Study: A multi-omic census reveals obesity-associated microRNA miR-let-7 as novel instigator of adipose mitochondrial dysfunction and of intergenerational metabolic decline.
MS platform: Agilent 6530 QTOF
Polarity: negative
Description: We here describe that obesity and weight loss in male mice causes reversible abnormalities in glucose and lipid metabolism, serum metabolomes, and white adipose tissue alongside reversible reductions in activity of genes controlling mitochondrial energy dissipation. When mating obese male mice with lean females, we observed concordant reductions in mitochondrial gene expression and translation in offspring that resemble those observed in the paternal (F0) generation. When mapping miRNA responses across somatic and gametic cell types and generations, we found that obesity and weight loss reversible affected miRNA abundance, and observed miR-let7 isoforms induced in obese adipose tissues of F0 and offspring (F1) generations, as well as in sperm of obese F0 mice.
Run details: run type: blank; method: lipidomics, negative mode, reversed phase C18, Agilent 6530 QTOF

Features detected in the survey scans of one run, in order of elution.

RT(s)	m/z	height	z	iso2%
257	449.005	9.4e2	-	-
257	216.937	9.8e2	-	-
258	291.201	1.6e3	-	-
258	417.037	1.1e3	-	-
258	160.977	1.6e3	-	-
258	401.137	1.2e3	-	-
258	495.371	1.2e3	-	-
258	134.049	1.0e3	-	-
258	280.981	9.5e2	-	-
258	448.996	9.2e2	-	-
259	146.973	1.3e3	-	-
259	219.007	1.2e3	-	-
259	441.257	1.2e3	-	-
259	269.088	9.4e2	-	-
261	155.007	1.4e3	-	-
261	217.165	1.1e3	-	-
261	403.122	1.1e3	-	-
261	240.981	1.0e3	-	-
261	403.011	9.6e2	-	-
262	311.174	1.2e3	-	-
262	171.102	1.4e3	-	-
262	470.035	1.0e3	-	-
262	128.037	9.5e2	-	-
263	362.984	1.3e3	-	-
263	284.273	1.0e3	-	-
263	464.017	9.7e2	-	-
263	297.244	9.6e2	-	-
263	158.939	1.5e3	-	-
263	411.350	1.2e3	-	-
263	430.155	1.1e3	-	-
263	340.124	1.1e3	-	-
264	195.087	1.4e3	-	-
264	160.976	1.1e3	-	-
264	321.003	1.1e3	-	-
264	202.032	1.0e3	-	-
264	455.107	1.0e3	-	-
264	301.006	9.9e2	-	-
265	441.005	1.2e3	-	-
265	255.015	1.1e3	-	-
265	269.093	1.0e3	-	-
265	195.993	9.3e2	-	-
266	181.071	1.2e3	-	-
266	157.125	1.1e3	-	-
266	352.217	1.0e3	-	-
266	282.254	1.7e3	-	-
266	179.059	1.6e3	-	-
266	253.035	1.5e3	-	-
266	482.153	1.3e3	-	-
266	403.128	1.0e3	-	-
267	219.010	9.3e2	-	-
267	160.978	1.6e3	-	-
267	203.028	1.1e3	-	-
267	157.086	1.0e3	-	-
268	587.004	1.2e3	-	-
269	335.036	1.3e3	-	-
270	280.984	1.2e3	-	-
270	157.124	1.3e3	-	-
270	195.090	1.2e3	-	-
270	225.998	1.1e3	-	-
271	423.147	1.4e3	-	-
271	305.164	1.1e3	-	-
271	983.001	1.1e3	-	-
271	180.975	1.0e3	-	-
272	423.143	1.2e3	-	-
272	751.008	9.4e2	-	-
272	159.080	1.4e3	-	-
273	197.052	1.7e3	-	-
273	219.008	1.3e3	-	-
273	280.981	1.2e3	-	-
274	277.187	1.5e3	-	-
274	430.159	1.2e3	-	-
274	234.979	1.1e3	-	-
274	283.040	1.5e3	-	-
274	203.031	1.2e3	-	-
274	321.008	1.0e3	-	-
275	241.220	1.3e3	-	-
275	155.003	1.2e3	-	-
275	181.075	1.2e3	-	-
275	340.126	1.1e3	-	-
275	221.007	1.2e3	-	-
275	873.023	9.2e2	-	-
276	311.171	1.2e3	-	-
276	269.247	1.5e3	-	-
276	146.971	1.2e3	-	-
276	411.347	9.4e2	-	-
276	475.214	9.4e2	-	-
277	285.188	1.1e3	-	-
277	269.090	1.0e3	-	-
277	397.331	1.0e3	-	-
277	656.889	9.6e2	-	-
278	792.862	1.0e3	-	-
279	305.218	1.7e3	-	-
279	537.018	1.3e3	-	-
279	520.913	1.1e3	-	-
279	301.007	1.0e3	-	-
279	744.995	9.1e2	-	-
279	983.008	1.5e3	-	-
279	181.071	1.3e3	-	-
279	180.979	1.1e3	-	-
279	98.944	1.0e3	-	-
280	415.308	1.4e3	1	-
280	325.186	9.2e2	-	-
281	285.184	1.4e3	-	-
281	155.007	1.4e3	-	-
281	226.984	1.2e3	-	-
281	482.152	1.1e3	-	-
281	456.998	1.6e3	-	-
281	219.007	1.3e3	-	-
281	146.975	1.2e3	-	-
281	240.981	1.1e3	-	-
282	341.116	1.5e3	-	-
282	417.327	1.1e3	-	-
283	441.251	1.1e3	-	-
283	951.575	9.9e2	1	65
283	337.231	1.5e3	-	-
283	508.373	1.1e3	-	-
283	155.033	9.5e2	-	-
284	277.188	1.3e3	-	-
284	684.979	9.2e2	-	-
285	171.103	1.6e3	-	-
285	221.001	1.3e3	-	-
285	159.079	1.3e3	-	-
285	362.985	1.3e3	-	-
286	160.063	9.1e2	-	-
286	833.008	9.3e2	-	-
287	219.011	1.2e3	-	-
287	423.150	1.2e3	-	-
287	365.031	9.3e2	-	-
288	181.073	1.2e3	-	-
288	311.299	1.1e3	-	-
288	223.140	1.5e3	-	-
288	319.234	9.3e2	-	-
289	181.074	1.5e3	-	-
289	335.037	1.6e3	-	-
289	325.313	1.1e3	-	-
289	159.113	9.2e2	-	-
290	337.234	1.5e3	-	-
290	441.002	1.3e3	-	-
290	384.937	9.5e2	-	-
291	785.011	1.1e3	-	-
292	403.010	9.6e2	-	-
292	221.002	1.2e3	-	-
292	455.105	1.1e3	-	-
292	826.996	9.3e2	-	-
292	867.006	9.2e2	-	-
293	197.053	1.6e3	-	-
293	158.939	1.5e3	-	-
293	202.032	9.9e2	-	-
293	297.244	9.3e2	-	-
294	234.980	1.1e3	-	-
294	216.940	9.4e2	-	-
294	219.008	1.1e3	-	-
294	157.086	9.8e2	-	-
295	423.141	1.3e3	-	-
295	447.035	9.9e2	-	-
295	118.974	9.8e2	-	-
295	146.972	1.4e3	-	-
296	403.119	1.1e3	-	-
296	792.863	9.4e2	-	-
296	430.157	1.2e3	-	-
296	297.248	1.0e3	-	-
296	439.378	9.9e2	-	-
297	216.937	1.1e3	-	-
297	397.228	1.3e3	1	-
298	269.246	1.7e3	-	-
298	223.140	1.6e3	-	-
298	171.103	1.3e3	-	-
298	485.009	9.3e2	-	-
299	253.032	1.2e3	-	-
299	403.006	1.1e3	-	-
299	567.013	9.3e2	-	-
299	219.012	9.2e2	-	-
300	195.084	1.3e3	-	-
300	785.012	1.3e3	-	-
300	277.188	1.2e3	-	-
301	353.209	1.6e3	-	-
301	297.246	9.5e2	-	-
302	577.447	1.1e3	-	-
302	240.980	1.1e3	-	-
302	403.125	1.1e3	-	-
302	619.019	1.0e3	-	-
302	180.976	1.1e3	-	-
303	284.271	1.1e3	-	-
303	444.986	1.1e3	-	-
303	171.101	1.4e3	-	-
304	439.381	1.3e3	-	-
304	520.911	1.1e3	-	-
304	221.004	1.2e3	-	-
304	423.145	1.2e3	-	-
305	300.012	1.5e3	-	-
305	441.002	1.3e3	-	-
305	335.041	1.2e3	-	-
305	157.127	1.1e3	-	-
305	613.006	9.2e2	-	-
305	195.995	1.2e3	-	-
305	240.982	1.1e3	-	-
305	403.013	1.1e3	-	-
305	234.976	1.0e3	-	-
306	305.218	1.8e3	-	-
306	422.140	1.7e3	-	-
